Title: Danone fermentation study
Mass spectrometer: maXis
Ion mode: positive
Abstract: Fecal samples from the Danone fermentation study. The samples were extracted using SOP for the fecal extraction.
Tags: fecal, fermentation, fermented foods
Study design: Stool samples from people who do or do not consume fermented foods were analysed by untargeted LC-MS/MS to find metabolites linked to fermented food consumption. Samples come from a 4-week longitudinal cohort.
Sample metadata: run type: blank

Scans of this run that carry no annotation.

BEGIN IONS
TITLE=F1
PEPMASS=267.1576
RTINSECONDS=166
99.0453 9
129.0723 17
131.0850 8
134.1034 8
141.0685 13
143.0909 7
157.0694 7
159.0818 43
172.0572 8
173.0547 11
181.0420 7
187.0777 16
189.0536 11
189.0916 9
203.0657 11
204.0830 21
230.7589 9
231.1041 12
249.1124 267
250.1173 41
265.1400 11
267.1570 999
END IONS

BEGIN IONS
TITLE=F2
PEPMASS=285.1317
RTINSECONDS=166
84.0805 127
123.1171 194
126.0575 94
149.0594 132
155.0260 89
169.0465 100
171.1372 110
181.0869 118
197.0130 127
198.0179 92
215.1197 132
218.1610 89
244.0999 100
245.0942 127
249.0638 143
259.0822 113
261.0596 89
261.1625 92
266.0638 94
268.1551 116
283.1532 218
285.1317 999
END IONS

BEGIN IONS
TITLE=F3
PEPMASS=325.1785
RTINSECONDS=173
95.0879 24
123.1174 27
126.0916 94
136.0764 198
137.0824 25
143.0905 23
160.9937 21
164.0362 25
164.0717 889
165.0736 73
166.0775 21
167.0728 22
182.0818 999
183.0835 187
221.1418 28
306.1466 23
323.1694 36
END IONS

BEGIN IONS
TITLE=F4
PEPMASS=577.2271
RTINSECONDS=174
86.0980 24
123.0875 20
153.0914 19
167.0715 33
180.1023 24
219.1140 20
247.0981 21
263.0861 24
265.1418 27
267.1577 224
274.1313 27
276.1179 48
335.1376 19
337.1066 189
338.1010 25
365.1402 68
371.1434 20
417.1503 22
574.9062 19
575.1771 21
575.3104 25
577.2270 999
END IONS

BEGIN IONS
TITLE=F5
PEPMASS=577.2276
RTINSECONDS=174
86.0977 128
147.0717 64
163.1168 74
229.1608 102
244.1738 64
261.1103 105
265.1362 71
267.1604 529
276.1174 141
289.1398 68
295.1509 73
308.1506 70
321.1274 75
337.1093 271
338.1161 103
351.1284 71
365.1394 292
366.1403 70
575.0457 67
575.2771 73
575.3446 70
577.2286 999
END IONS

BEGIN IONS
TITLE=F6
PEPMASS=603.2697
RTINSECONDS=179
181.0502 23
209.0480 38
227.0607 182
228.0669 32
245.0706 357
246.0752 34
263.0804 359
264.0883 23
265.1145 30
365.1363 21
415.0780 21
415.1644 999
416.1701 187
417.1673 53
433.1729 60
END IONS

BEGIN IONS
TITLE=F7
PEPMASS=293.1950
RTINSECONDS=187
156.1387 476
194.0827 390
197.0176 293
202.1112 234
211.1283 847
212.0975 203
220.1360 593
230.1097 999
237.0869 269
238.9096 219
248.1189 929
249.1195 199
257.1191 254
266.1300 207
275.1250 219
275.1791 180
277.1760 168
279.6895 847
280.1840 215
285.0626 226
289.1962 199
293.1974 328
END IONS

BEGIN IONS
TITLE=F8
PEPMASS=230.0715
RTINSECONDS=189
77.0393 41
95.0504 14
105.0346 497
106.0383 53
117.0031 14
119.0041 11
145.0178 16
149.0605 207
150.0639 181
151.0637 10
160.9923 51
163.0289 77
179.0033 167
180.0070 15
181.0399 53
197.0131 231
207.0565 68
212.0996 44
215.0240 241
216.0250 17
225.0663 83
230.0715 999
END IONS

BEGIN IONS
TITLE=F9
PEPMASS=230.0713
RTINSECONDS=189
95.0481 31
105.0344 480
106.0382 81
119.0079 11
145.0183 35
149.0607 180
150.0636 174
160.9927 64
163.0293 30
179.0037 113
180.0060 16
181.0389 38
197.0130 223
198.0159 22
207.0550 69
211.0983 12
212.1034 28
215.0242 198
216.0244 13
217.0225 12
225.0672 57
230.0720 999
END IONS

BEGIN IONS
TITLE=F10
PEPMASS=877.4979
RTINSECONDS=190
123.0847 15
135.0811 17
321.1863 15
376.1433 15
401.1968 16
407.2671 16
410.2130 15
450.2052 15
483.1587 15
523.8370 16
591.3746 15
613.2339 15
665.3366 22
773.0539 14
775.5519 22
779.8681 15
803.1613 16
830.0690 17
873.5449 27
874.5417 22
875.4505 15
877.4991 999
END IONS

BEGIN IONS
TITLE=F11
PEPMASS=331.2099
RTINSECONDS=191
81.0719 13
105.0349 22
109.0678 13
123.1157 13
135.0802 13
149.0601 417
150.0632 23
156.1346 13
171.1039 16
215.0227 13
227.1164 15
230.0672 41
255.1161 15
257.1091 18
265.1101 14
279.2041 17
301.1198 25
302.1567 14
314.1685 13
329.1405 16
329.1909 57
331.2103 999
END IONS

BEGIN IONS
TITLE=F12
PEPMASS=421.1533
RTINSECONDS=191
89.0607 51
105.0331 87
134.9854 41
149.0613 999
150.0654 110
167.0853 40
169.9995 40
181.0555 38
196.0369 49
197.0189 46
211.0664 100
211.0968 318
217.0772 86
229.0749 130
230.0745 42
233.0812 56
235.0959 43
239.1819 35
247.0864 348
248.0897 52
403.1555 60
421.1559 353
END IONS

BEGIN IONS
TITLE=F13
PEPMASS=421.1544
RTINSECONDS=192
96.0897 70
105.0368 115
121.1014 78
129.9668 76
149.0591 999
177.1127 85
179.0010 92
181.0468 89
211.0973 349
225.1263 76
229.0770 297
230.0785 79
233.0820 163
238.2989 74
247.0859 702
248.0882 83
249.0321 74
293.1580 76
327.0946 89
365.2269 72
419.2276 113
421.1529 766
END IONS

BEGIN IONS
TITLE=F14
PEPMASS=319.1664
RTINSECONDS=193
105.0357 49
126.0942 77
134.0607 150
148.0764 648
149.0855 78
166.0883 999
167.0891 109
176.0700 55
194.0813 854
195.0848 69
230.1157 55
231.1496 123
258.1134 52
259.1451 57
273.1605 258
286.1091 53
291.1740 155
299.1508 88
301.1544 784
302.1591 102
304.1154 63
319.1631 591
END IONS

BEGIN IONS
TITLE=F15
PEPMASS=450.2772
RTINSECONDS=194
80.0556 289
89.0616 930
124.0852 186
133.0870 999
142.0949 190
155.1024 755
164.1079 158
168.1087 241
177.1132 589
178.1173 190
183.0755 155
195.1258 165
221.1413 810
225.0754 165
232.1373 141
233.0814 152
259.0901 155
261.1572 148
263.1321 152
275.0835 148
391.2142 165
393.2222 138
END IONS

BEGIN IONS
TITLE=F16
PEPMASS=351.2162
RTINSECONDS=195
95.0898 27
107.0817 29
123.0927 26
148.0741 31
164.1125 28
167.0878 32
178.0879 35
225.0955 31
235.1012 38
237.1025 34
253.7302 25
272.0986 30
293.0977 31
293.1317 29
302.1545 29
319.1702 33
333.1665 32
333.2027 35
336.2935 27
349.1384 31
349.2012 61
351.2151 999
END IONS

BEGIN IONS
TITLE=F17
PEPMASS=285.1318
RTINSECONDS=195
95.0853 187
101.0619 107
119.0864 94
123.1149 94
125.0924 217
155.1068 144
159.1172 104
167.0916 154
193.1272 271
207.1003 100
207.1415 144
211.0580 104
221.0082 117
221.1536 110
222.0949 117
225.0638 104
247.1330 210
250.1226 114
253.1195 130
258.0857 97
283.1469 157
285.1312 999
END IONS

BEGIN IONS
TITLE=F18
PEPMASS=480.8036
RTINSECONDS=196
89.0601 924
102.0674 170
124.0823 175
133.0878 999
135.0928 62
144.0782 299
146.0962 85
155.0739 61
155.0995 147
166.0898 323
175.1008 77
177.1134 466
188.1053 243
210.1232 84
221.1449 79
232.1373 131
243.1522 126
283.1738 84
318.0836 71
472.2979 124
478.2653 66
479.2610 100
END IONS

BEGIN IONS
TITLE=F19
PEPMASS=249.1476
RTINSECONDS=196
75.0452 36
105.0353 46
121.0680 45
124.0845 49
128.0608 44
149.0712 52
153.0575 58
155.0035 44
158.0641 49
161.0722 46
163.0746 44
166.0372 45
176.0788 41
189.0917 67
195.0563 52
203.0247 41
203.0671 46
207.1034 283
223.0255 48
225.0849 38
239.0547 39
249.1469 999
END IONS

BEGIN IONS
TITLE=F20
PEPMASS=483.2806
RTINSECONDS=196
89.0601 765
102.0669 195
133.0875 999
134.0959 124
139.0740 325
144.0784 229
155.1029 141
166.0934 293
167.0757 124
177.1136 889
188.1072 353
210.1196 178
221.1378 262
232.1288 212
254.1459 262
327.2000 175
339.1699 133
359.2072 209
361.1873 237
472.2934 166
481.2695 265
483.2762 155
END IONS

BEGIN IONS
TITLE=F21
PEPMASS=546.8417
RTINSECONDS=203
89.0603 407
133.0860 380
144.0788 111
146.0953 58
155.0992 95
166.0924 87
175.0928 83
177.1131 219
188.1037 101
199.1280 105
210.1181 78
221.1410 87
233.0810 272
243.1547 67
254.1426 91
265.1672 70
274.1817 57
337.0186 69
337.1068 999
338.1062 250
538.3281 52
545.2884 141
END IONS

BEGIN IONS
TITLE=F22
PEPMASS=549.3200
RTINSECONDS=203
80.0559 36
86.0970 34
87.0423 42
89.0611 256
124.0775 39
133.0888 222
156.1126 39
177.1146 158
178.1140 34
188.1045 115
210.1217 77
221.1341 44
233.0784 135
243.1549 73
254.1412 46
265.1665 45
337.1049 999
338.1092 202
339.1113 35
365.1348 34
451.1622 34
546.2883 35
END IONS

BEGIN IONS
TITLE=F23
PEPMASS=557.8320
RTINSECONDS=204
89.0602 999
133.0879 800
136.0832 259
166.0904 259
177.1132 828
199.0791 259
229.1532 449
232.1308 819
243.0869 254
252.1037 236
276.1600 217
277.0993 273
298.1695 416
351.1705 254
546.8430 467
547.3495 278
549.3215 680
549.8167 906
555.1965 407
555.2607 356
555.3484 426
557.8320 879
END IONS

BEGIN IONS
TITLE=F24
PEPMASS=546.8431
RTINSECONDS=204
89.0622 138
133.0874 194
144.0752 31
155.0995 38
159.0939 27
166.0932 79
177.1096 74
188.1053 53
210.1225 60
221.1412 58
233.0775 165
254.1443 59
265.1692 59
335.1873 49
337.1056 999
337.1635 31
338.1097 114
339.1071 41
365.1414 56
514.6699 28
527.2712 30
538.3824 35
END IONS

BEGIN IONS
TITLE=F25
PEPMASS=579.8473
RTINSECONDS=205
89.0613 999
133.0866 772
177.1144 355
254.1545 179
263.1394 422
265.1403 280
267.1319 185
267.1586 260
276.1337 176
276.1574 269
298.1728 249
337.1032 271
338.1170 193
365.1327 193
366.1417 249
568.8594 199
569.3551 383
571.3345 624
571.8417 355
577.3122 176
578.3343 201
579.8405 775
END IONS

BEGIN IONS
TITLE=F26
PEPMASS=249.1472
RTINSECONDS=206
95.0860 25
100.0794 36
100.1163 35
125.1360 32
130.0677 34
141.0007 38
149.0090 48
152.0423 45
159.0952 28
163.0204 49
166.0876 29
177.0226 67
179.1056 32
191.0667 25
193.1243 28
200.0776 69
207.0410 53
213.1360 34
215.0266 39
231.0389 31
247.1197 63
249.1450 999
END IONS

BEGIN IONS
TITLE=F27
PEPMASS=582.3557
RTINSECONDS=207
89.0606 579
102.0690 164
124.0806 153
133.0869 999
146.0917 107
155.1050 245
177.1142 818
199.1259 185
221.1379 192
243.1561 135
265.1674 216
267.1561 120
287.1773 81
309.1968 70
313.1089 88
337.1023 183
353.2208 69
524.2524 69
579.2868 70
579.3419 117
579.8284 100
580.3546 135
END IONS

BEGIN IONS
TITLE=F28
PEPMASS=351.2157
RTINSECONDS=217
122.0318 19
147.0474 14
171.1218 19
179.0738 20
195.0426 14
195.0901 15
199.1462 19
219.1449 18
247.1428 15
251.1852 17
255.1230 14
263.0743 15
275.2414 14
277.1760 16
305.1732 16
309.1826 16
333.2020 22
333.2466 19
333.3026 18
348.9119 14
349.1634 276
351.2140 999
END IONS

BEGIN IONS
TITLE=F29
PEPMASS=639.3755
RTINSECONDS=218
83.0497 66
180.1024 56
285.1228 90
285.1614 157
295.1488 67
298.2017 57
301.1542 136
302.1668 60
343.1646 130
344.1747 446
345.1777 134
467.2302 87
468.2515 999
469.2533 353
470.2497 89
593.3349 716
594.3364 265
595.3472 95
637.2642 64
637.2876 73
637.3722 70
639.3730 500
END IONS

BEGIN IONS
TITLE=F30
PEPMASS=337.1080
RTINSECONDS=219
107.0876 7
137.0961 10
143.0873 7
143.9514 7
161.0584 7
184.9989 8
190.1144 7
191.1378 7
225.1624 7
233.0881 7
274.1747 23
295.9790 9
313.0065 8
317.0989 11
318.2005 9
319.1023 8
321.2092 14
323.1061 9
335.1266 9
335.1835 150
335.2319 13
337.1052 999
END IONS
